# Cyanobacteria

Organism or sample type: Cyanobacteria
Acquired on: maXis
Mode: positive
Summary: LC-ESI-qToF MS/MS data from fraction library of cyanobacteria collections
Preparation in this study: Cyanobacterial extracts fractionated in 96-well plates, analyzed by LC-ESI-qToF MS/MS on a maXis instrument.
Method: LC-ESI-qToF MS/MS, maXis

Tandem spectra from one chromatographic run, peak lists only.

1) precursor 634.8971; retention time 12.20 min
mz_values = [632.4976, 623.5959, 597.4455, 570.4515, 569.4452, 498.8925, 492.5625, 483.5375, 431.9159, 430.9961, 430.9119, 411.3300, 363.9278, 362.9242, 357.2346, 343.2580, 339.2871, 288.1659, 281.2025, 275.1973, 247.1593, 235.1251, 226.9495, 222.0368, 193.1186, 158.9628, 152.8356, 90.9720]
intensity_values = [28.7, 19.6, 34.7, 17.7, 39.6, 28.3, 17.0, 17.4, 25.7, 17.7, 88.7, 17.4, 20.0, 96.6, 50.6, 17.4, 18.9, 17.0, 18.1, 29.4, 18.5, 17.4, 100.0, 22.3, 40.0, 70.6, 21.9, 18.1]

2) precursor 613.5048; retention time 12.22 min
mz_values = [611.4957, 610.6443, 610.4733, 608.5163, 547.4529, 525.4174, 469.3644, 468.3589, 453.3229, 425.3261, 395.4567, 385.2691, 359.2554, 337.0762, 336.2213, 335.2129, 334.2174, 331.1819, 320.1895, 318.2254, 289.1781, 288.2008, 247.1623, 215.1657, 204.1095, 167.1016, 165.1606, 135.0795]
intensity_values = [100.0, 24.1, 24.7, 16.5, 21.6, 21.0, 19.2, 18.6, 18.6, 17.9, 16.8, 16.5, 17.9, 20.3, 22.0, 43.7, 31.3, 18.9, 17.2, 17.9, 31.6, 21.6, 17.9, 19.2, 18.9, 26.5, 16.2, 21.0]

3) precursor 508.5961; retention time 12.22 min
mz_values = [506.7000, 506.5621, 506.5259, 506.4615, 506.3085, 506.1223, 505.3703, 505.3390, 504.3909, 474.3145, 469.3515, 451.7800, 430.9169, 419.7849, 394.1793, 345.1631, 318.7866, 301.2075, 287.1880, 284.3316, 284.2913, 254.2793, 234.1098, 229.8567, 226.9484, 211.1036, 172.8683, 143.0137]
intensity_values = [33.9, 100.0, 73.4, 54.0, 35.5, 33.9, 29.8, 34.7, 41.9, 33.1, 33.1, 32.3, 46.8, 34.7, 31.4, 33.1, 29.8, 37.9, 30.6, 33.1, 32.3, 37.1, 38.7, 29.8, 31.4, 35.5, 34.7, 29.0]

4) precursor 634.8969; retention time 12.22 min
mz_values = [632.7140, 631.5360, 573.5129, 573.4794, 564.4952, 498.8997, 430.9144, 403.3162, 381.3209, 369.2531, 363.9241, 362.9252, 359.2212, 357.2344, 342.2923, 341.2555, 316.1518, 296.3259, 287.1678, 226.9485, 214.1305, 209.0727, 194.1193, 184.8906, 168.0971, 158.9630, 137.0972, 135.1188]
intensity_values = [17.0, 20.8, 18.6, 17.4, 34.8, 28.8, 56.4, 18.9, 18.2, 18.2, 17.0, 57.6, 21.6, 40.5, 21.2, 20.5, 17.0, 19.7, 18.2, 100.0, 19.3, 19.7, 17.4, 17.4, 17.8, 76.9, 17.0, 20.8]

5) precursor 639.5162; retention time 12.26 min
mz_values = [637.4894, 636.5576, 636.5082, 599.5429, 575.4973, 554.4302, 530.8787, 511.3653, 430.9190, 415.3025, 389.3096, 383.2567, 369.2752, 362.9225, 359.2194, 358.2351, 357.2408, 327.1877, 305.2754, 294.9389, 276.1577, 246.1640, 237.1270, 226.9574, 194.0472, 171.1026, 157.1131, 125.0964]
intensity_values = [100.0, 55.4, 37.4, 19.1, 22.1, 18.4, 19.5, 27.3, 21.3, 18.0, 18.4, 25.1, 19.1, 24.3, 24.7, 23.6, 48.3, 21.7, 19.5, 18.0, 20.6, 18.7, 18.0, 37.4, 29.6, 18.4, 20.2, 18.4]

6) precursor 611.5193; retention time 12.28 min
mz_values = [609.6729, 609.4830, 608.6699, 608.4669, 608.4207, 593.4839, 526.4323, 525.4296, 524.4130, 485.4079, 484.4239, 483.4196, 468.3549, 358.2398, 357.2419, 344.2649, 336.2213, 335.2164, 334.2073, 333.2027, 331.1895, 316.1964, 315.1911, 282.3202, 261.1428, 247.1254, 236.1291, 207.0943]
intensity_values = [16.9, 39.2, 19.0, 16.4, 14.4, 27.1, 22.2, 33.4, 13.7, 22.2, 39.6, 11.3, 13.1, 11.9, 11.3, 16.4, 11.1, 64.2, 24.5, 100.0, 17.6, 12.6, 17.1, 11.9, 13.4, 27.6, 15.6, 12.6]

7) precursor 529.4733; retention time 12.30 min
mz_values = [527.4450, 526.5919, 526.3004, 509.4266, 495.9992, 489.4695, 488.2109, 482.4276, 482.2397, 467.0378, 390.8461, 389.1402, 256.7614, 226.9856, 226.9508, 158.9642, 141.0885]
intensity_values = [100.0, 3.9, 5.3, 8.4, 5.8, 6.8, 6.8, 6.0, 5.8, 6.0, 6.0, 6.0, 7.1, 8.2, 22.8, 11.8, 7.3]

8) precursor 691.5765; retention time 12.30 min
mz_values = [689.5684, 689.5246, 688.5555, 688.4405, 687.5518, 687.4485, 643.5612, 642.5530, 641.5502, 571.4908, 530.4624, 529.4620, 378.2748, 362.2772, 361.2703, 360.2631, 359.2523, 317.2502, 304.2751, 289.1744, 250.1780, 250.1474, 249.1779, 249.1449, 248.1733, 238.1454, 237.1462, 226.9524]
intensity_values = [19.7, 13.1, 48.3, 19.4, 12.9, 16.7, 13.4, 44.5, 30.5, 10.5, 24.7, 26.9, 13.4, 11.3, 18.9, 39.7, 24.8, 13.2, 17.6, 23.2, 10.4, 22.6, 14.4, 100.0, 52.5, 11.1, 15.2, 15.0]

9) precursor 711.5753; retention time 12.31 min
mz_values = [709.5900, 709.5239, 708.5096, 707.5918, 667.5580, 666.5519, 665.5500, 664.4597, 663.4517, 496.2638, 495.2628, 439.2072, 386.2713, 385.2649, 384.2652, 383.2544, 321.2799, 315.1937, 314.1822, 313.1777, 275.1581, 273.1485, 272.2280, 234.1588, 234.1178, 233.1135, 232.1381, 193.0816]
intensity_values = [9.6, 11.1, 13.2, 9.7, 9.9, 22.6, 45.7, 11.5, 12.6, 9.4, 15.7, 8.2, 9.5, 12.0, 18.6, 11.7, 9.0, 19.8, 26.1, 93.8, 7.9, 10.4, 8.3, 9.6, 22.2, 100.0, 9.3, 9.5]

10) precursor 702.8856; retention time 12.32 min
mz_values = [700.5554, 699.5405, 663.4391, 657.4872, 637.5337, 566.8882, 503.3044, 498.9019, 495.2664, 494.5748, 463.3418, 439.3062, 431.9160, 430.9150, 384.2558, 375.2449, 365.2998, 363.9207, 362.9247, 301.2131, 294.9471, 291.1567, 265.1239, 254.2767, 247.1828, 226.9510, 163.1218, 158.9633]
intensity_values = [18.4, 17.1, 10.6, 15.2, 10.6, 14.8, 10.9, 26.9, 18.0, 11.3, 10.6, 10.2, 11.9, 100.0, 10.0, 20.7, 18.4, 11.9, 21.1, 11.1, 14.4, 11.3, 20.5, 11.9, 14.4, 33.6, 10.0, 35.9]

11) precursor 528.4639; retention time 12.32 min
mz_values = [526.8320, 526.6204, 526.5635, 526.2839, 526.0493, 525.6084, 524.5993, 522.3964, 458.0361, 437.8848, 391.2082, 390.1932, 362.9532, 362.9190, 291.7003, 234.1537, 227.0996, 226.9498, 203.1793, 197.0082, 192.0725, 186.1280, 158.9660, 134.9070]
intensity_values = [13.4, 11.7, 13.8, 13.4, 12.7, 100.0, 21.6, 18.4, 14.5, 13.8, 17.0, 13.4, 13.1, 18.4, 12.4, 14.5, 14.8, 31.8, 13.4, 13.1, 15.2, 14.1, 15.5, 15.5]

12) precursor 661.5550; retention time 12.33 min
mz_values = [659.5146, 659.4744, 658.4164, 616.5319, 615.5328, 595.4770, 535.4416, 490.4315, 489.4334, 461.3929, 336.2586, 335.2543, 334.2467, 333.2406, 304.2761, 279.1798, 278.1859, 277.1762, 264.1669, 263.1579, 251.1496, 250.1487, 249.1456, 221.1121, 219.0970, 209.1488, 208.1438, 176.1877]
intensity_values = [4.5, 2.4, 2.8, 2.4, 4.0, 2.8, 2.8, 2.7, 9.6, 2.3, 3.2, 12.9, 10.2, 18.2, 3.4, 3.7, 3.5, 15.3, 3.0, 4.8, 2.5, 15.5, 100.0, 2.7, 2.8, 2.8, 8.1, 2.4]

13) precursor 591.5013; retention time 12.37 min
mz_values = [589.5298, 589.4742, 588.5486, 553.4695, 365.2355, 343.2599, 342.2489, 342.2176, 341.2450, 340.7318, 319.2630, 317.0466, 313.1723, 311.2437, 277.2099, 277.1789, 276.9585, 275.1926, 249.1429, 221.1584, 203.1368, 195.1382, 177.1269, 161.1351, 158.1150, 143.0338, 130.9693, 130.9055]
intensity_values = [4.1, 10.0, 11.4, 4.3, 6.0, 9.0, 4.2, 4.6, 100.0, 4.4, 5.8, 4.0, 4.9, 4.6, 6.7, 5.2, 5.3, 4.3, 10.0, 4.6, 4.3, 4.4, 4.1, 5.9, 4.2, 5.0, 3.9, 4.0]

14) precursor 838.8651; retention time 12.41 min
mz_values = [836.5724, 835.5678, 715.4348, 702.8680, 634.8915, 596.4696, 586.4363, 585.4477, 566.8942, 430.9169, 377.2609, 365.1857, 362.9332, 330.2072, 311.2642, 303.2299, 296.0844, 294.9348, 281.8418, 266.1516, 263.1372, 243.0910, 227.9514, 226.9505, 219.1676, 190.0999, 158.9618, 123.0918]
intensity_values = [18.4, 14.7, 9.3, 30.4, 22.2, 10.8, 9.5, 12.8, 28.6, 14.3, 9.9, 8.9, 13.5, 9.9, 8.9, 11.4, 9.7, 16.6, 10.8, 9.3, 14.7, 9.7, 22.8, 100.0, 8.9, 8.7, 25.3, 8.5]

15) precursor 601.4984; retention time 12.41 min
mz_values = [599.5133, 599.4608, 598.8984, 598.4883, 570.4772, 563.3751, 560.4155, 544.2039, 529.0905, 501.4530, 463.0243, 431.2418, 409.1432, 360.2580, 343.2510, 332.2574, 319.1866, 280.1902, 249.1703, 249.1452, 248.1692, 244.2125, 237.1449, 231.9297, 226.9524, 192.1415, 158.9657, 106.0253]
intensity_values = [53.2, 100.0, 34.7, 47.6, 33.9, 38.7, 34.7, 35.5, 34.7, 33.9, 33.1, 33.9, 37.9, 32.3, 54.0, 32.3, 41.1, 40.3, 44.4, 53.2, 34.7, 38.7, 37.9, 33.9, 79.8, 35.5, 69.4, 41.1]

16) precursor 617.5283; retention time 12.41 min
mz_values = [615.5060, 614.4866, 613.4669, 558.4976, 557.4937, 388.3197, 359.2591, 344.2608, 343.9571, 343.2589, 343.1602, 342.0955, 341.2443, 337.2316, 335.2158, 329.3000, 319.2616, 303.0428, 301.2113, 279.1917, 277.2130, 249.1892, 249.1433, 191.1438, 187.1447, 166.1632, 124.0853, 119.0861]
intensity_values = [20.1, 26.9, 6.8, 7.2, 8.2, 6.6, 5.8, 13.9, 5.8, 100.0, 7.9, 6.8, 39.3, 6.3, 5.7, 6.3, 8.9, 5.6, 26.0, 7.8, 9.3, 5.4, 6.1, 5.4, 6.1, 6.4, 6.9, 5.6]

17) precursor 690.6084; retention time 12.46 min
mz_values = [688.5600, 688.4917, 687.5511, 687.4380, 643.5430, 642.5478, 641.5477, 621.4817, 620.5485, 619.5477, 530.4593, 529.4517, 397.3098, 377.2642, 362.2675, 361.2636, 360.2607, 359.2491, 331.2146, 290.1768, 289.1750, 250.1459, 249.1447, 248.1732, 237.1418, 208.1431, 176.1100, 133.0631]
intensity_values = [7.4, 4.3, 13.0, 9.8, 4.3, 4.6, 9.0, 7.3, 6.1, 5.5, 3.8, 6.1, 3.6, 3.4, 4.0, 10.3, 6.1, 6.9, 3.6, 5.3, 14.5, 23.3, 100.0, 8.0, 3.5, 3.4, 3.6, 3.3]

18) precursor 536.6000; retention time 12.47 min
mz_values = [536.6030, 534.6155, 534.5599, 534.4749, 533.3080, 520.5433, 494.9684, 492.9999, 482.5318, 478.8641, 440.3344, 404.4244, 401.2589, 398.3873, 333.2650, 327.1853, 325.8096, 284.2956, 282.3050, 281.3260, 270.3150, 256.2562, 245.2294, 231.2047, 226.9542, 139.1463, 137.1439, 107.0848]
intensity_values = [100.0, 8.0, 12.3, 11.7, 8.0, 9.1, 8.4, 9.3, 9.5, 8.4, 8.0, 7.6, 7.8, 7.4, 7.3, 8.9, 11.2, 7.8, 8.9, 8.8, 14.7, 7.8, 7.8, 7.6, 8.8, 7.1, 9.3, 7.6]

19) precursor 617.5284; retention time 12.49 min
mz_values = [615.4907, 614.5002, 557.4884, 391.2553, 391.1820, 365.2515, 360.2523, 344.2605, 343.3266, 343.2579, 342.2446, 341.2439, 341.2016, 335.2132, 326.8825, 321.2435, 319.2605, 301.2079, 276.1886, 250.1486, 249.1502, 220.1752, 196.1028, 187.1437, 163.1131, 137.1275, 95.0837, 91.0024]
intensity_values = [24.5, 6.9, 6.5, 5.4, 3.1, 3.4, 4.6, 13.2, 3.2, 100.0, 3.2, 16.9, 7.1, 3.8, 3.2, 4.6, 7.3, 12.5, 3.5, 4.6, 3.1, 3.4, 3.1, 3.1, 5.4, 3.1, 3.0, 3.0]
